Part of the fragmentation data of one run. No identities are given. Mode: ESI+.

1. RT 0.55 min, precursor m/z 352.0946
>50% at m/z 329.078 / 311.068 / 285.089 / 267.079.
15-50% at m/z 283.072.
4-15% at m/z 281.057 / 90.977 / 87.044 / 301.084 / 227.011 / 241.027 / 160.133 / 211.016 / 224.997.

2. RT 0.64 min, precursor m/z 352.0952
>50% at m/z 329.079 / 285.090 / 311.068 / 267.079.
15-50% at m/z 283.073.
4-15% at m/z 281.058 / 90.977 / 241.027 / 87.044 / 301.082 / 211.016 / 163.075 / 243.042 / 195.021.

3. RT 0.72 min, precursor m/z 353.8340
>50% at m/z 90.977.
4-15% at m/z 258.894 / 325.874 / 313.105 / 172.094 / 303.892 / 281.850 / 248.838 / 219.177 / 330.887.
<4% at m/z 225.860 / 335.262.

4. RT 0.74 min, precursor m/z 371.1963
>50% at m/z 180.080 / 371.196 / 214.105.
15-50% at m/z 132.102.
4-15% at m/z 158.098 / 289.193 / 90.977.
<4% at m/z 129.054 / 179.084 / 147.065 / 111.044.

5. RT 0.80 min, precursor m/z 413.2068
>50% at m/z 413.207.
15-50% at m/z 158.098 / 331.203.
4-15% at m/z 180.080 / 87.045 / 300.963 / 256.115 / 174.112.
<4% at m/z 353.185 / 157.102 / 140.088 / 200.109 / 114.091 / 323.175.

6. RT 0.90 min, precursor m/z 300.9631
>50% at m/z 300.963.
15-50% at m/z 236.972 / 164.093.
4-15% at m/z 80.948 / 200.996 / 254.888 / 245.994.
<4% at m/z 236.877 / 217.999 / 264.003 / 128.950 / 283.133 / 137.036 / 226.894.

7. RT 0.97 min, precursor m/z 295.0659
>50% at m/z 159.028.
15-50% at m/z 202.975 / 212.959 / 230.970.
4-15% at m/z 184.964.
<4% at m/z 220.986 / 137.046 / 253.881 / 168.970 / 186.980.

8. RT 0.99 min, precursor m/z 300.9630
>50% at m/z 300.963.
4-15% at m/z 110.072 / 299.057 / 236.954 / 164.093 / 149.033 / 254.887 / 170.078 / 228.113 / 236.976.
<4% at m/z 169.061 / 226.893 / 166.060 / 137.035.

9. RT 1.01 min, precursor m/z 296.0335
>50% at m/z 229.027 / 273.017 / 211.016.
15-50% at m/z 255.006 / 227.011 / 245.022.
4-15% at m/z 159.028 / 125.071 / 153.041 / 160.032 / 197.001 / 190.107.
<4% at m/z 107.049 / 97.076.

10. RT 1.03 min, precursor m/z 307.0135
>50% at m/z 307.012 / 84.045.
15-50% at m/z 181.010 / 216.991 / 255.881 / 214.995.
4-15% at m/z 198.980 / 282.017 / 253.882 / 284.033 / 224.981 / 137.046 / 171.014 / 283.875.

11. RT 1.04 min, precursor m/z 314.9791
>50% at m/z 97.029.
15-50% at m/z 137.046.
4-15% at m/z 314.979 / 292.015 / 313.072 / 179.037.
<4% at m/z 83.074 / 161.027 / 274.003 / 228.019 / 111.068.

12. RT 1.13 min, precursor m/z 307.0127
>50% at m/z 307.013 / 84.045.
15-50% at m/z 216.990.
4-15% at m/z 214.996 / 255.881 / 282.017 / 198.980 / 224.979 / 253.882 / 171.015 / 283.873 / 242.990 / 241.985 / 196.984.

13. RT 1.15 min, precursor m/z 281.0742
>50% at m/z 123.079 / 240.006.
15-50% at m/z 122.071 / 257.993 / 216.991 / 281.075 / 198.980.
4-15% at m/z 155.082 / 165.077 / 81.045 / 221.996 / 84.960.
<4% at m/z 239.985 / 258.047.

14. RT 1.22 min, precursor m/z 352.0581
>50% at m/z 285.053 / 329.043 / 311.032 / 267.042.
15-50% at m/z 283.037.
4-15% at m/z 288.036 / 301.049 / 270.024 / 181.097 / 277.219.
<4% at m/z 281.020 / 102.092 / 165.102 / 299.032.

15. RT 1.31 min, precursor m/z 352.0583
>50% at m/z 285.053 / 329.043 / 311.032.
15-50% at m/z 267.043 / 283.038.
4-15% at m/z 301.048 / 270.024 / 181.097 / 288.035 / 281.021 / 244.045 / 226.034 / 269.022 / 243.043.

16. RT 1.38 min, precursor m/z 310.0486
>50% at m/z 243.043 / 287.032 / 225.032 / 269.022.
15-50% at m/z 241.027 / 259.037.
4-15% at m/z 139.086 / 100.076 / 195.021 / 125.071 / 211.016 / 98.097.
<4% at m/z 239.011 / 136.062.

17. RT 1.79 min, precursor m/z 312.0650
>50% at m/z 289.048 / 245.058 / 102.092.
15-50% at m/z 271.037 / 227.048 / 243.043 / 261.053.
4-15% at m/z 219.006 / 149.023 / 200.995 / 165.055 / 87.044 / 153.102.
<4% at m/z 247.904.

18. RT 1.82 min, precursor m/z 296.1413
>50% at m/z 164.093.
15-50% at m/z 190.107 / 107.049 / 87.045.
4-15% at m/z 130.086 / 195.113.

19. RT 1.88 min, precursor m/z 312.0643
>50% at m/z 289.048 / 245.058.
15-50% at m/z 243.043 / 271.037 / 227.048 / 102.092 / 261.053.
4-15% at m/z 87.044 / 219.006 / 165.054 / 200.996.
<4% at m/z 149.023 / 200.036 / 153.102.

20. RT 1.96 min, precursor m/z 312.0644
>50% at m/z 289.048 / 245.058.
15-50% at m/z 227.048 / 243.043 / 271.037 / 261.053.
4-15% at m/z 204.991 / 186.980 / 170.985.
<4% at m/z 188.995 / 153.102 / 165.055 / 102.092 / 219.006.

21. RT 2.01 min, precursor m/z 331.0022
>50% at m/z 98.985.
4-15% at m/z 176.989 / 266.873 / 213.967 / 284.884 / 308.046 / 174.992 / 226.878 / 244.889.
<4% at m/z 231.978 / 288.041 / 100.989 / 306.051 / 252.998.

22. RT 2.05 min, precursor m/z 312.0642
>50% at m/z 289.048 / 245.058.
15-50% at m/z 227.048 / 271.037 / 243.043 / 261.053.
4-15% at m/z 204.991 / 186.980 / 188.996 / 170.985 / 312.065.
<4% at m/z 87.045 / 156.970 / 165.056.

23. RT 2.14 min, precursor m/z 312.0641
>50% at m/z 289.048 / 245.058.
15-50% at m/z 227.048 / 271.037 / 243.042 / 261.053.
4-15% at m/z 204.991 / 186.980 / 188.995 / 241.027.
<4% at m/z 165.055 / 87.044 / 156.969 / 170.985.

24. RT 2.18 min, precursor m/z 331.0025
>50% at m/z 98.985.
4-15% at m/z 266.873 / 176.989 / 213.967 / 284.884 / 174.992 / 226.878 / 231.977 / 308.047 / 244.889.
<4% at m/z 203.971 / 185.961 / 252.997 / 288.040.

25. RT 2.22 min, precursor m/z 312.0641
>50% at m/z 289.048 / 245.058.
15-50% at m/z 243.043 / 227.047 / 271.037 / 261.053.
4-15% at m/z 241.027 / 200.995.
<4% at m/z 165.054 / 173.001 / 156.970 / 204.990 / 186.980 / 197.001.

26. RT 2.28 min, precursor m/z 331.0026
>50% at m/z 98.985.
15-50% at m/z 213.967.
4-15% at m/z 176.989 / 266.873 / 308.046 / 231.978 / 284.883 / 174.992 / 226.878 / 244.889.
<4% at m/z 288.040 / 203.970 / 185.961 / 306.050.

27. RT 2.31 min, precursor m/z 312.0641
>50% at m/z 289.048 / 245.058.
15-50% at m/z 227.048 / 243.043 / 271.037 / 261.053.
4-15% at m/z 241.027 / 165.055 / 200.996 / 87.045 / 173.001.
<4% at m/z 186.021 / 312.065 / 117.959.

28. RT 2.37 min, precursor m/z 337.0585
>50% at m/z 273.076 / 84.960 / 291.086.
15-50% at m/z 245.081 / 186.969.
4-15% at m/z 198.969 / 234.990 / 263.090 / 227.070 / 132.958 / 255.065 / 174.969 / 216.978 / 273.016.

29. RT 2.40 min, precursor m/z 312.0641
>50% at m/z 289.048 / 245.058.
15-50% at m/z 227.048 / 243.043 / 271.037 / 261.053.
4-15% at m/z 241.027 / 200.996 / 173.001 / 149.024.
<4% at m/z 102.092 / 186.021 / 197.000 / 156.970.

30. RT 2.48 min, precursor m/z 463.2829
>50% at m/z 463.286.
15-50% at m/z 274.124.
4-15% at m/z 358.255.
<4% at m/z 90.977 / 133.065 / 450.220 / 161.060 / 399.234.

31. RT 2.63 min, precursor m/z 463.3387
>50% at m/z 358.255.
15-50% at m/z 463.336.
4-15% at m/z 175.112 / 161.096 / 189.127.
<4% at m/z 245.190 / 274.161 / 393.955 / 147.081.

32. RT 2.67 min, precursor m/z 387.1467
>50% at m/z 277.027 / 281.106.
15-50% at m/z 122.071 / 305.022 / 107.049.
4-15% at m/z 123.079 / 259.016 / 132.102.
<4% at m/z 133.106 / 90.977 / 387.142 / 165.077.

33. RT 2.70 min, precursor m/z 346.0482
>50% at m/z 277.027.
15-50% at m/z 98.985.
4-15% at m/z 305.021 / 259.016 / 174.992.
<4% at m/z 90.977 / 252.997.

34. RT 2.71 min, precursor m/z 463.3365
>50% at m/z 358.255.
15-50% at m/z 463.334.
4-15% at m/z 175.112 / 161.096 / 189.127.
<4% at m/z 245.190 / 274.160 / 147.080.

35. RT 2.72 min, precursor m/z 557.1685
>50% at m/z 333.053 / 361.048.
4-15% at m/z 557.163 / 511.165 / 315.043 / 317.058.
<4% at m/z 209.001.

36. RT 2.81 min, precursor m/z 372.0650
>50% at m/z 98.985.
15-50% at m/z 174.992 / 251.000.
4-15% at m/z 327.008 / 269.993.
<4% at m/z 301.048 / 107.049 / 181.133 / 266.115 / 164.093 / 76.961 / 285.013 / 270.258.

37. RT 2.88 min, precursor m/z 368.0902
>50% at m/z 327.063 / 345.074 / 301.084 / 299.068.
15-50% at m/z 283.074.
4-15% at m/z 297.053 / 281.057 / 317.079 / 257.022 / 211.017 / 240.990 / 368.091 / 185.001 / 304.066.

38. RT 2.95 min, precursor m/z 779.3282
>50% at m/z 507.190.
15-50% at m/z 525.200 / 327.064 / 345.074 / 299.068.
4-15% at m/z 301.084 / 283.074 / 489.180.
<4% at m/z 281.058 / 553.193 / 297.054 / 548.218 / 317.081 / 368.089.

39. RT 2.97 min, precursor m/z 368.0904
>50% at m/z 327.064 / 299.069 / 345.074.
15-50% at m/z 301.084 / 283.074.
4-15% at m/z 297.053 / 281.058 / 317.079 / 257.022 / 368.090 / 240.990.
<4% at m/z 211.016 / 185.001 / 209.128.

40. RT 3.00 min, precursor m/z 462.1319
>50% at m/z 192.011 / 236.000.
15-50% at m/z 416.126 / 357.258 / 98.985 / 299.069.
4-15% at m/z 174.992 / 434.135 / 327.064 / 358.085 / 251.000.
<4% at m/z 208.005 / 281.058 / 136.076.

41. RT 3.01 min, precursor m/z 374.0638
>50% at m/z 98.985.
15-50% at m/z 174.992 / 90.977.
4-15% at m/z 252.997 / 176.989 / 210.006 / 329.006 / 211.010 / 251.000 / 158.057 / 87.045.
<4% at m/z 239.004 / 193.014 / 130.065.

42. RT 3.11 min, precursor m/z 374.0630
>50% at m/z 98.985.
15-50% at m/z 174.992.
4-15% at m/z 252.997 / 176.989 / 329.005 / 251.000 / 268.108 / 107.050.
<4% at m/z 132.102 / 223.086.

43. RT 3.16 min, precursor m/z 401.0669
>50% at m/z 314.034 / 378.051 / 360.041.
15-50% at m/z 291.042 / 332.048 / 316.014 / 318.030 / 286.039 / 319.037.
4-15% at m/z 304.051 / 240.990 / 288.019 / 289.027 / 179.987.

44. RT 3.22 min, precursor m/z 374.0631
>50% at m/z 98.985.
15-50% at m/z 174.992 / 252.997.
4-15% at m/z 176.989 / 329.005 / 251.000.
<4% at m/z 215.064 / 214.061.

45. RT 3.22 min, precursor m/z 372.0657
>50% at m/z 98.985.
15-50% at m/z 174.992 / 251.000.
4-15% at m/z 327.008.
<4% at m/z 266.115 / 265.112.

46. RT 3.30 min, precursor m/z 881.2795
>50% at m/z 333.053 / 361.048.
15-50% at m/z 575.159.
4-15% at m/z 315.041 / 317.057.
<4% at m/z 332.056.

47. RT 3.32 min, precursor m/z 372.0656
>50% at m/z 98.985.
15-50% at m/z 174.992 / 251.000.
4-15% at m/z 327.008.

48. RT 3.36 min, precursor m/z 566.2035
>50% at m/z 253.998 / 356.066.
15-50% at m/z 310.061 / 538.208 / 272.009.
4-15% at m/z 282.066 / 328.071 / 329.079 / 226.003 / 285.055 / 311.068 / 474.191 / 510.212 / 154.074.

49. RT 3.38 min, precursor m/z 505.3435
>50% at m/z 358.255.
15-50% at m/z 505.344.
4-15% at m/z 266.047 / 267.050 / 161.096 / 175.112 / 313.107 / 189.127 / 295.045 / 245.189.
<4% at m/z 294.042 / 147.080 / 234.129 / 274.161.

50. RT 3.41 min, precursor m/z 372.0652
>50% at m/z 98.985.
15-50% at m/z 174.992 / 251.000 / 89.060.
4-15% at m/z 133.086 / 327.007 / 349.081 / 154.074.
<4% at m/z 155.077 / 177.112 / 253.998 / 255.001 / 87.045 / 331.073.

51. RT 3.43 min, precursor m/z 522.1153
>50% at m/z 121.065 / 194.117.
15-50% at m/z 138.091 / 98.985.
4-15% at m/z 494.213 / 174.992.
<4% at m/z 252.997 / 330.082 / 93.070 / 312.072 / 89.060 / 176.989 / 311.068.

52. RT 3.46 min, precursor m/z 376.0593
>50% at m/z 98.985.
15-50% at m/z 266.047 / 176.989.
4-15% at m/z 252.997 / 294.043 / 174.992 / 289.039 / 254.994 / 331.000 / 144.048 / 302.129 / 307.049.
<4% at m/z 107.050 / 216.099.

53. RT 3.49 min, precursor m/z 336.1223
>50% at m/z 313.107 / 86.097 / 84.960.
15-50% at m/z 267.050 / 285.112 / 331.117 / 303.123.
4-15% at m/z 295.044 / 295.095 / 266.048 / 267.102 / 89.060 / 230.082 / 102.971.

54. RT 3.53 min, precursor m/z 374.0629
>50% at m/z 98.985.
15-50% at m/z 174.992.
4-15% at m/z 252.997 / 176.989 / 329.005 / 158.060 / 251.000 / 253.998.
<4% at m/z 198.055.

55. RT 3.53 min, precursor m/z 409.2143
>50% at m/z 363.169 / 216.099.
15-50% at m/z 305.127 / 247.085.
4-15% at m/z 189.043 / 265.095.
<4% at m/z 287.117 / 191.060 / 345.158 / 207.054 / 303.111 / 361.153 / 229.075.

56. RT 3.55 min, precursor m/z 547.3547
>50% at m/z 358.255.
15-50% at m/z 547.353.
4-15% at m/z 161.096 / 313.107 / 314.110 / 175.111 / 189.127 / 245.190.
<4% at m/z 84.960 / 89.060 / 147.080 / 331.117 / 332.119 / 234.129.

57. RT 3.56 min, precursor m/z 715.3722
>50% at m/z 313.107.
15-50% at m/z 331.117 / 505.234.
4-15% at m/z 84.960 / 285.112 / 295.096 / 303.123.
<4% at m/z 336.122 / 267.102 / 523.241.

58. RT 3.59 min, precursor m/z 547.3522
>50% at m/z 358.255.
4-15% at m/z 547.354 / 161.096 / 175.112 / 189.127 / 245.190 / 89.060.
<4% at m/z 234.130 / 274.161 / 147.080 / 133.086.

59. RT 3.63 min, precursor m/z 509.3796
>50% at m/z 202.144 / 334.258 / 101.060 / 509.379.
15-50% at m/z 160.133 / 142.123 / 376.269.
4-15% at m/z 84.081 / 276.217 / 102.092 / 316.248.
<4% at m/z 98.097 / 124.112 / 218.175.

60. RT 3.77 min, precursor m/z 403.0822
>50% at m/z 173.120 / 201.115.
15-50% at m/z 104.062 / 344.045 / 301.040.
4-15% at m/z 172.112 / 130.065 / 298.040 / 261.044 / 200.107 / 362.055 / 319.049 / 90.977 / 298.140.

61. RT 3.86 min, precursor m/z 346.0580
>50% at m/z 98.985.
15-50% at m/z 174.992 / 318.061.
4-15% at m/z 150.027 / 176.989 / 252.997 / 149.023 / 233.190 / 151.029 / 89.060 / 152.031 / 251.000 / 329.004.
<4% at m/z 163.111.

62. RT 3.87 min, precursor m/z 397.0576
>50% at m/z 179.000 / 397.057.
15-50% at m/z 116.964 / 160.989.
4-15% at m/z 134.974 / 176.984 / 335.021 / 309.004 / 132.958.
<4% at m/z 158.974 / 265.013 / 205.016 / 202.016 / 149.023.

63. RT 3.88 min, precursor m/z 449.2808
>50% at m/z 302.192.
15-50% at m/z 449.283 / 189.127.
4-15% at m/z 403.054.
<4% at m/z 90.976.

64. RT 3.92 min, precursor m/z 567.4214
>50% at m/z 202.144 / 101.060 / 392.300 / 567.421 / 160.133.
15-50% at m/z 142.123 / 434.311.
4-15% at m/z 218.175 / 334.258 / 84.081 / 276.217 / 318.227 / 374.290 / 102.091.

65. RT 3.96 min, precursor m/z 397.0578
>50% at m/z 179.000 / 397.058.
15-50% at m/z 116.964 / 160.989.
4-15% at m/z 134.974 / 335.021 / 176.984 / 309.004 / 132.958.
<4% at m/z 265.013 / 158.974 / 202.016 / 205.015 / 264.979.

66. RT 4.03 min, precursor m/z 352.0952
>50% at m/z 329.079.
15-50% at m/z 311.068 / 243.042 / 285.089 / 241.027 / 267.079.
4-15% at m/z 225.032 / 259.037 / 261.053 / 283.074 / 281.058 / 301.084 / 283.038 / 352.094.

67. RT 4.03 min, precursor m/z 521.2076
>50% at m/z 493.211.
15-50% at m/z 329.079 / 475.200.
4-15% at m/z 311.069 / 243.042 / 285.089 / 241.027 / 265.064 / 267.079 / 281.057 / 374.248 / 516.226 / 374.341 / 225.032.

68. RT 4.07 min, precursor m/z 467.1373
>50% at m/z 144.044 / 426.111.
15-50% at m/z 444.122 / 400.132 / 89.060.
4-15% at m/z 421.210 / 133.086 / 382.121 / 408.100 / 177.112 / 301.086 / 87.045 / 80.055 / 130.086.

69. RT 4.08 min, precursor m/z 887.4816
>50% at m/z 887.482.
15-50% at m/z 493.262 / 435.220.
4-15% at m/z 475.252 / 417.211.
<4% at m/z 213.110 / 271.152 / 227.089 / 574.394 / 195.885 / 737.061 / 702.532 / 206.020 / 280.302.

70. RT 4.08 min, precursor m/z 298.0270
>50% at m/z 189.995.
15-50% at m/z 257.001 / 275.011.
4-15% at m/z 151.979 / 165.995 / 193.990 / 231.021 / 179.974.
<4% at m/z 208.005 / 197.985 / 169.990 / 251.995.

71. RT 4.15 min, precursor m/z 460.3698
>50% at m/z 460.371 / 358.255.
4-15% at m/z 415.313 / 161.096 / 175.112.
<4% at m/z 189.127 / 161.063 / 245.190 / 95.016 / 87.044 / 159.083 / 144.045 / 145.068 / 357.259.

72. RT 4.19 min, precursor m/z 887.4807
>50% at m/z 887.482 / 493.261.
15-50% at m/z 435.220.
4-15% at m/z 475.250 / 551.301 / 417.211 / 306.374 / 199.095.
<4% at m/z 317.160 / 487.909 / 870.202 / 467.388.

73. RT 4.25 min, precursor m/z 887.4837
>50% at m/z 887.481 / 493.262.
15-50% at m/z 551.304 / 435.221.
4-15% at m/z 475.248 / 417.211 / 317.157 / 306.348.
<4% at m/z 306.376 / 533.291 / 812.103 / 648.420 / 775.557 / 286.295.

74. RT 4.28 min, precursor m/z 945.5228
>50% at m/z 945.524.
15-50% at m/z 493.262 / 551.304.
4-15% at m/z 435.219 / 475.250 / 533.297.
<4% at m/z 271.153 / 341.160 / 199.095 / 213.110 / 243.121 / 417.211 / 317.160 / 227.090.

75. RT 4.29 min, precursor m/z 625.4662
>50% at m/z 202.144 / 101.060 / 450.342 / 625.463.
15-50% at m/z 142.123 / 160.133.
4-15% at m/z 492.354 / 432.331 / 84.081 / 98.097 / 392.300 / 102.092.
<4% at m/z 218.176 / 334.260.

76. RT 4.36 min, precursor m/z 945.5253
>50% at m/z 945.524.
15-50% at m/z 493.261 / 551.303.
4-15% at m/z 435.221 / 475.251 / 533.291.
<4% at m/z 417.212 / 283.116 / 317.158 / 271.152 / 306.263 / 551.384 / 199.093 / 341.160.

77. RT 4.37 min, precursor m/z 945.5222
>50% at m/z 945.523.
15-50% at m/z 493.261 / 551.304.
4-15% at m/z 435.221 / 475.251 / 533.293.
<4% at m/z 417.212 / 341.159 / 317.158 / 271.153 / 551.383 / 243.120 / 609.348 / 213.110.

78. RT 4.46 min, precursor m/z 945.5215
>50% at m/z 945.524 / 551.304.
15-50% at m/z 493.261 / 475.252.
4-15% at m/z 435.221 / 609.344 / 533.295 / 417.212.
<4% at m/z 199.094 / 317.157 / 220.887 / 375.202 / 204.061 / 213.898.

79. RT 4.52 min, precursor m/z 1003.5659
>50% at m/z 1003.565.
15-50% at m/z 551.303 / 493.262.
4-15% at m/z 533.290 / 609.348 / 475.256 / 435.224 / 283.116.
<4% at m/z 243.121 / 341.159 / 591.336 / 551.384 / 257.139 / 417.210.

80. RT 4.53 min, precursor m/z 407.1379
>50% at m/z 343.095.
15-50% at m/z 325.084 / 257.058 / 299.105.
4-15% at m/z 255.042 / 281.094 / 239.047 / 366.111 / 297.089 / 295.074 / 273.053 / 275.068.
<4% at m/z 297.053 / 183.149.

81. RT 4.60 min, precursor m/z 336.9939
>50% at m/z 269.988 / 313.978 / 251.977.
15-50% at m/z 295.967 / 285.983 / 194.027 / 267.972 / 216.142 / 166.032.
4-15% at m/z 225.962 / 243.973 / 241.954 / 232.119 / 281.951.

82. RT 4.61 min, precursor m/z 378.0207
>50% at m/z 313.978 / 269.988.
15-50% at m/z 295.967 / 251.977 / 285.983.
4-15% at m/z 267.972 / 166.032 / 336.994 / 225.962 / 194.027.
<4% at m/z 281.952 / 243.972 / 293.004 / 241.956.

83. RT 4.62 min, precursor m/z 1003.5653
>50% at m/z 1003.565 / 551.304.
15-50% at m/z 493.262 / 609.346.
4-15% at m/z 533.294 / 475.250.
<4% at m/z 591.333 / 435.223 / 257.136 / 227.090 / 417.210 / 199.095 / 551.219 / 271.151.

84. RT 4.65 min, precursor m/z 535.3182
>50% at m/z 392.279 / 175.112.
15-50% at m/z 161.096 / 189.127.
4-15% at m/z 147.080 / 245.190 / 388.230 / 203.143.
<4% at m/z 105.070 / 358.255 / 87.044 / 463.330 / 151.075 / 146.081.

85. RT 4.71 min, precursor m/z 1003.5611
>50% at m/z 1003.565 / 551.304 / 609.346.
15-50% at m/z 493.261 / 475.250 / 533.290.
4-15% at m/z 435.219 / 375.199 / 375.375 / 763.250 / 886.823 / 999.275 / 91.920 / 149.052.

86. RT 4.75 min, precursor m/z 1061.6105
>50% at m/z 1061.607.
15-50% at m/z 551.304 / 609.345 / 493.261.
4-15% at m/z 533.295 / 591.340 / 871.677.
<4% at m/z 435.220 / 582.098 / 271.155 / 423.487 / 998.057 / 519.126 / 727.142.

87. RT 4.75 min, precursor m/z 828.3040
>50% at m/z 102.092.
15-50% at m/z 828.307.
4-15% at m/z 149.023 / 193.049 / 89.060.
<4% at m/z 281.101.

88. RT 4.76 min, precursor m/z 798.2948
>50% at m/z 798.297 / 149.023.
15-50% at m/z 193.050 / 89.060.
4-15% at m/z 116.107 / 281.102 / 237.076 / 133.086.
<4% at m/z 308.149 / 264.121 / 544.217 / 177.054.

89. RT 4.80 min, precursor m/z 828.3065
>50% at m/z 102.092.
15-50% at m/z 828.306.
4-15% at m/z 193.050 / 149.023 / 89.060.

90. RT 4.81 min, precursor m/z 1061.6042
>50% at m/z 1061.608 / 551.304.
15-50% at m/z 609.346 / 493.262.
4-15% at m/z 591.340 / 533.295 / 667.386 / 306.380 / 227.090 / 306.352 / 475.254.
<4% at m/z 243.121 / 271.153 / 157.083.

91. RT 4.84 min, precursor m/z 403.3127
>50% at m/z 358.255 / 403.313.
4-15% at m/z 175.112 / 161.096 / 189.127.
<4% at m/z 245.190 / 288.176 / 87.045 / 147.080.

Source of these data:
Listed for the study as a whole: Streptomyces, Micromonospora, Actinomadura, Verrucosispora
Acquired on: Q Exactive
This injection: method: Q Exactive, C18, positive mode; extract: ethyl acetate; material: bacterial culture crude extract; time: 7 days; strain: PTE-003; medium: medium A1
Project: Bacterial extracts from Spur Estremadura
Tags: Spur Estremadura, Bacteria, Marine bacteria
